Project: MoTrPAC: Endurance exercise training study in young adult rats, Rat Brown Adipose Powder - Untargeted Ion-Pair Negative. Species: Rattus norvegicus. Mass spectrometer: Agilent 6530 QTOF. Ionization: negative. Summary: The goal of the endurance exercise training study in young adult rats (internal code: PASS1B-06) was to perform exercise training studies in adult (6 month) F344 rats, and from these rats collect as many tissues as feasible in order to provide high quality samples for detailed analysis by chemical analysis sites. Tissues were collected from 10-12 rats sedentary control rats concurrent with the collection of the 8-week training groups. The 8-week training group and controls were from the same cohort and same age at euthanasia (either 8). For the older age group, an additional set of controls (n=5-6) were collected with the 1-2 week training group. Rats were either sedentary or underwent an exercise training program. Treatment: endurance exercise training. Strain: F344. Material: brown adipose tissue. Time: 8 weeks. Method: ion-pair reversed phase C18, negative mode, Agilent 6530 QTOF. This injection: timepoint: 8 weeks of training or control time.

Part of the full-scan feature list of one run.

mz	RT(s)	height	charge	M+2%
311.073	410	3.1e3	-	-
273.038	410	3.1e3	-	-
458.997	410	3.0e3	-	-
220.977	410	2.6e3	-	-
678.952	410	2.4e3	-	-
261.030	411	8.4e3	-	-
395.005	411	7.7e3	-	-
218.982	411	5.2e3	-	-
445.049	411	5.1e3	-	-
387.058	411	5.1e3	-	-
401.022	411	3.9e3	-	-
389.037	411	3.2e3	-	-
318.078	411	3.1e3	-	-
345.014	411	3.1e3	-	-
416.995	411	3.0e3	-	-
521.033	411	2.9e3	-	-
382.011	411	2.5e3	-	-
185.043	412	6.5e3	-	-
595.043	412	5.0e3	1	-
300.986	412	3.5e3	-	-
188.018	412	3.3e3	-	-
426.078	412	2.5e3	-	-
132.924	413	1.0e4	-	-
178.845	413	9.4e3	-	-
189.041	413	8.9e3	-	-
115.921	413	6.7e3	-	-
180.842	413	6.6e3	-	-
346.057	413	4.5e3	-	-
100.934	413	4.4e3	-	-
425.034	413	3.8e3	-	-
617.027	413	3.6e3	-	-
385.022	413	3.4e3	-	-
478.091	413	3.4e3	-	-
494.044	413	2.9e3	-	-
500.073	413	2.4e3	-	-
143.913	413	2.3e3	-	-
301.968	414	5.8e3	-	-
847.067	414	3.8e3	1	-
328.058	414	3.8e3	-	-
514.983	414	3.8e3	-	-
486.035	414	3.1e3	-	-
129.020	414	2.7e3	-	-
141.915	414	2.6e3	-	-
360.014	415	7.5e3	-	-
191.020	415	5.5e3	-	-
382.051	415	4.8e3	-	-
338.031	415	2.6e3	-	-
520.998	415	2.5e3	-	-
432.980	416	5.7e3	1	-
250.995	416	4.5e3	-	-
265.943	416	4.4e3	-	-
406.008	416	3.2e3	-	-
869.047	416	3.2e3	-	-
355.025	416	3.0e3	-	-
388.934	416	2.5e3	-	-
392.964	417	2.6e3	-	-
288.120	418	1.2e4	1	-
110.986	418	5.3e3	-	-
372.960	418	4.9e3	-	-
308.930	418	2.8e3	-	-
366.026	418	2.5e3	-	-
542.987	418	2.3e3	-	-
290.960	419	6.6e3	-	-
356.994	419	4.6e3	-	-
198.918	419	4.0e3	-	-
310.102	419	3.5e3	-	-
304.982	419	3.4e3	-	-
446.097	419	3.2e3	-	-
390.933	419	3.0e3	-	-
378.976	419	2.3e3	-	-
296.973	420	4.0e3	-	-
454.962	420	3.0e3	-	-
402.959	420	2.8e3	-	-
474.968	422	4.2e3	-	-
236.948	422	2.6e3	-	-
408.982	422	2.3e3	-	-
522.965	423	3.0e3	-	-
490.973	423	2.5e3	-	-
472.936	423	2.4e3	-	-
229.012	424	6.7e3	-	-
387.025	424	6.0e3	-	-
282.958	424	3.7e3	-	-
311.014	424	3.5e3	-	-
313.989	424	3.1e3	-	-
236.971	425	7.1e3	-	-
463.011	425	6.2e3	-	-
374.992	425	5.9e3	-	-
358.947	425	4.9e3	-	-
456.994	425	4.6e3	-	-
434.951	425	3.6e3	-	-
598.958	425	3.4e3	1	-
223.020	425	3.3e3	-	-
482.983	425	2.9e3	-	-
540.970	425	2.4e3	-	-
429.015	425	2.3e3	-	-
276.942	426	6.3e3	-	-
416.981	426	4.4e3	-	-
440.963	426	3.9e3	1	-
469.028	426	3.5e3	-	-
243.028	426	3.4e3	-	-
587.003	426	3.4e3	-	-
438.993	426	3.3e3	-	-
556.971	426	3.3e3	-	-
318.974	426	3.0e3	-	-
580.989	426	2.8e3	-	-
622.972	426	2.5e3	-	-
435.955	426	2.3e3	-	-
340.996	427	9.8e3	1	-
505.001	427	8.6e3	1	-
398.982	427	7.0e3	-	-
305.023	427	6.7e3	-	-
498.984	427	6.2e3	-	-
480.985	427	6.0e3	-	-
219.978	427	5.8e3	-	-
316.979	427	5.7e3	-	-
143.992	427	4.9e3	-	-
516.955	427	4.1e3	-	-
392.967	427	3.7e3	-	-
99.926	427	3.5e3	-	-
131.945	427	3.3e3	-	-
425.972	427	3.1e3	-	-
400.978	427	3.0e3	-	-
176.988	427	3.0e3	-	-
334.978	427	2.8e3	-	-
538.999	427	2.5e3	-	-
119.947	428	4.7e3	-	-
258.991	428	2.4e3	-	-
1086.136	429	7.0e3	1	-
726.042	429	4.4e3	-	-
856.098	429	4.0e3	-	-
401.043	429	4.0e3	-	-
418.971	429	3.5e3	-	-
178.018	429	3.0e3	-	-
1004.135	429	2.5e3	-	-
804.041	429	2.3e3	-	-
766.086	429	2.3e3	-	-
698.079	430	9.8e3	1	48
576.030	430	9.0e3	-	-
892.120	430	8.4e3	1	17
782.061	430	8.0e3	1	-
774.098	430	6.2e3	1	-
748.084	430	3.8e3	-	-
613.073	430	3.0e3	-	-
778.042	430	2.4e3	-	-
983.155	431	4.9e3	-	-
960.595	431	2.9e3	-	-
681.076	431	2.4e3	2	-
99.119	432	2.9e3	-	-
60.268	432	2.5e3	-	-
408.012	434	3.4e3	-	-
963.155	434	2.6e3	-	-
1012.630	435	1.0e4	2	-
638.024	435	7.5e3	1	-
954.614	435	6.1e3	2	-
673.094	435	5.1e3	2	-
578.026	435	4.4e3	-	-
559.027	435	4.4e3	2	-
951.606	435	3.3e3	2	-
962.597	435	3.3e3	2	-
1023.620	435	3.0e3	2	-
655.996	435	3.0e3	-	-
718.022	435	2.8e3	-	-
551.045	435	2.5e3	-	-
116.929	436	1.0e4	-	-
720.052	436	1.0e4	-	-
1015.638	436	8.4e3	2	-
422.997	436	5.2e3	-	-
726.041	436	4.2e3	-	-
1064.625	436	4.0e3	-	-
722.058	436	3.9e3	1	-
802.026	436	3.7e3	-	-
820.090	436	3.2e3	-	-
416.979	436	2.8e3	-	-
132.924	437	3.9e3	-	-
922.130	437	3.1e3	1	-
237.951	437	2.8e3	-	-
1108.115	437	2.4e3	-	-
603.049	438	6.1e3	1	-
1007.135	439	8.5e3	1	14
832.057	439	3.3e3	-	-
225.926	439	3.2e3	-	-
385.039	440	3.9e3	-	-
161.914	440	2.7e3	-	-
243.900	440	2.4e3	-	-
645.097	441	7.1e3	-	-
222.953	442	4.2e3	-	-
421.971	442	2.7e3	-	-
420.017	442	2.5e3	-	-
219.978	443	8.7e3	-	-
407.022	443	7.5e3	1	-
404.048	443	5.9e3	1	-
383.984	443	3.2e3	-	-
344.025	443	3.2e3	-	-
343.969	443	3.0e3	-	-
343.998	443	2.8e3	-	-
502.015	443	2.4e3	-	-
259.023	444	4.2e3	-	-
426.028	444	4.0e3	-	-
425.972	444	3.6e3	-	-
507.975	444	2.7e3	-	-
483.961	444	2.6e3	-	-
368.154	444	2.4e3	-	-
480.986	445	7.3e3	1	-
143.992	445	6.2e3	-	-
580.984	445	4.1e3	-	-
358.947	445	4.0e3	-	-
522.969	445	3.6e3	-	-
319.954	445	2.6e3	-	-
505.001	446	9.1e3	1	-
463.013	446	8.6e3	1	-
498.983	446	7.5e3	1	-
392.967	446	3.8e3	-	-
556.973	446	3.3e3	-	-
347.012	446	3.3e3	-	-
469.029	446	3.1e3	-	-
350.978	446	2.6e3	-	-
540.970	446	2.5e3	-	-
662.990	446	2.4e3	-	-
340.996	447	1.0e4	1	-
416.980	447	4.2e3	-	-
276.942	447	4.0e3	-	-
176.988	447	3.3e3	-	-
301.980	447	3.2e3	-	-
382.012	447	3.1e3	-	-
700.117	447	2.8e3	-	-
169.012	447	2.8e3	-	-
546.987	447	2.6e3	-	-
450.990	447	2.6e3	-	-
318.977	447	2.4e3	-	-
400.980	448	4.1e3	-	-
171.987	448	3.6e3	-	-
454.174	448	2.4e3	-	-
476.961	448	2.3e3	-	-
442.976	449	4.1e3	-	-
327.001	449	2.8e3	-	-
384.985	449	2.6e3	-	-
187.982	450	8.2e3	-	-
189.009	450	7.5e3	-	-
113.023	450	6.5e3	-	-
185.007	450	5.4e3	-	-
342.996	450	5.3e3	-	-
425.001	450	5.2e3	-	-
349.013	450	5.0e3	-	-
339.003	450	3.4e3	-	-
548.991	450	3.2e3	-	-
360.974	450	3.1e3	-	-
134.895	450	2.6e3	-	-
161.014	450	2.5e3	-	-
444.973	450	2.3e3	-	-
103.004	451	1.3e4	-	-
437.000	451	4.4e3	-	-
157.012	451	4.3e3	-	-
464.997	451	3.8e3	-	-
507.002	451	3.3e3	-	-
283.006	451	3.0e3	-	-
206.981	451	2.9e3	-	-
1024.005	451	2.8e3	-	-
271.012	451	2.7e3	-	-
600.969	451	2.6e3	-	-
87.010	452	5.5e3	-	-
85.028	452	5.2e3	-	-
339.009	452	5.0e3	-	-
115.997	452	3.9e3	-	-
625.160	452	3.0e3	-	-
244.999	452	3.0e3	-	-
486.964	452	2.4e3	-	-
320.093	453	8.6e3	-	-
311.016	453	7.7e3	-	-
439.981	453	3.8e3	-	-
432.113	453	3.5e3	-	-
342.075	453	2.9e3	-	-
103.041	453	2.8e3	-	-
213.002	453	2.6e3	-	-
160.963	453	2.4e3	-	-
540.983	453	2.4e3	-	-
466.990	454	3.3e3	-	-
393.016	454	3.3e3	-	-
332.998	454	2.8e3	-	-
435.086	454	2.5e3	-	-
548.997	454	2.4e3	-	-
313.990	455	5.3e3	-	-
490.990	455	4.1e3	-	-
408.993	455	3.2e3	1	-
115.921	456	5.1e3	-	-
474.969	456	4.6e3	-	-
415.001	456	4.2e3	-	-
318.974	456	2.9e3	-	-
254.964	456	2.8e3	-	-
572.989	456	2.7e3	-	-
456.995	457	5.0e3	-	-
201.998	457	2.5e3	-	-
398.982	458	8.8e3	-	-
416.985	458	4.4e3	-	-
199.023	458	3.3e3	-	-
408.985	458	3.1e3	-	-
119.948	458	3.0e3	-	-
334.979	458	3.0e3	-	-
472.147	458	2.8e3	-	-
292.990	458	2.6e3	-	-
368.975	458	2.6e3	-	-
383.985	459	3.7e3	-	-
99.927	459	2.9e3	-	-
562.984	459	2.7e3	-	-
558.957	459	2.6e3	-	-
374.993	460	7.5e3	-	-
236.972	460	5.9e3	-	-
434.952	460	3.3e3	-	-
438.990	460	3.2e3	-	-
538.999	460	2.8e3	-	-
299.160	460	2.8e3	-	-
604.971	460	2.8e3	-	-
117.930	460	2.7e3	-	-
424.001	460	2.5e3	-	-
662.988	460	2.3e3	-	-
505.001	461	1.1e4	-	-
387.027	461	9.5e3	-	-
306.050	461	4.9e3	-	-
580.988	461	4.6e3	-	-
400.981	461	4.5e3	-	-
343.969	461	4.3e3	-	-
390.143	461	4.2e3	1	43
188.018	461	3.3e3	-	-
378.188	461	3.3e3	-	-
215.922	461	3.2e3	-	-
511.017	461	3.2e3	-	-
538.989	461	3.0e3	-	-
59.015	462	1.3e4	-	-
296.185	462	6.7e3	1	-
316.980	462	5.8e3	-	-
516.957	462	5.1e3	1	-
469.029	462	5.0e3	-	-
100.934	462	4.9e3	-	-
587.004	462	4.9e3	1	-
454.175	462	4.4e3	1	-
425.974	462	4.1e3	-	-
598.959	462	3.5e3	1	-
258.992	462	3.1e3	-	-
622.973	462	3.1e3	-	-
628.994	462	2.7e3	-	-
343.033	462	2.5e3	-	-
457.151	462	2.5e3	-	-
340.996	463	1.0e4	1	-
305.024	463	9.9e3	-	-
463.013	463	9.5e3	1	-
303.033	463	8.6e3	-	-
480.986	463	8.3e3	1	42
498.985	463	7.4e3	-	-
372.171	463	4.9e3	-	-
223.021	463	3.9e3	-	-
347.012	463	3.8e3	-	-
318.979	463	2.9e3	-	-
429.013	463	2.9e3	-	-
457.147	463	2.7e3	-	-
483.965	463	2.5e3	-	-
261.030	463	2.3e3	-	-
132.924	464	9.4e3	1	-
325.015	464	7.2e3	-	-
440.966	464	5.0e3	-	-
507.977	464	3.6e3	-	-
545.016	464	3.5e3	-	-
176.989	464	3.4e3	-	-
407.019	464	3.0e3	-	-
540.970	464	2.9e3	1	-
546.988	464	2.9e3	-	-
390.001	464	2.7e3	-	-
418.093	464	2.6e3	-	-
464.987	464	2.5e3	-	-
536.177	464	2.3e3	-	-
143.992	465	8.7e3	-	-
210.008	465	4.5e3	-	-
344.000	465	4.1e3	-	-
301.981	465	3.7e3	-	-
363.007	465	3.2e3	-	-
465.987	465	2.9e3	-	-
520.996	465	2.7e3	-	-
219.978	466	7.9e3	-	-
358.950	466	3.7e3	-	-
282.958	466	3.3e3	-	-
259.023	467	8.0e3	-	-
200.955	468	4.1e3	-	-
512.969	468	2.3e3	-	-
568.140	468	2.3e3	-	-
253.969	469	4.9e3	-	-
360.971	469	4.8e3	-	-
276.942	469	4.6e3	-	-
222.953	469	2.7e3	-	-
225.927	469	2.6e3	-	-
96.970	470	9.2e3	-	-
168.991	470	5.1e3	-	-
338.989	470	3.3e3	-	-
82.954	471	2.9e3	-	-
515.009	472	1.1e4	1	-
599.985	472	3.3e3	-	-
268.917	472	2.3e3	-	-
427.014	473	1.3e4	1	-
839.041	473	9.8e3	-	-
449.057	473	7.4e3	-	-
861.027	473	6.0e3	1	12
583.059	473	5.4e3	-	-
511.037	473	5.0e3	-	-
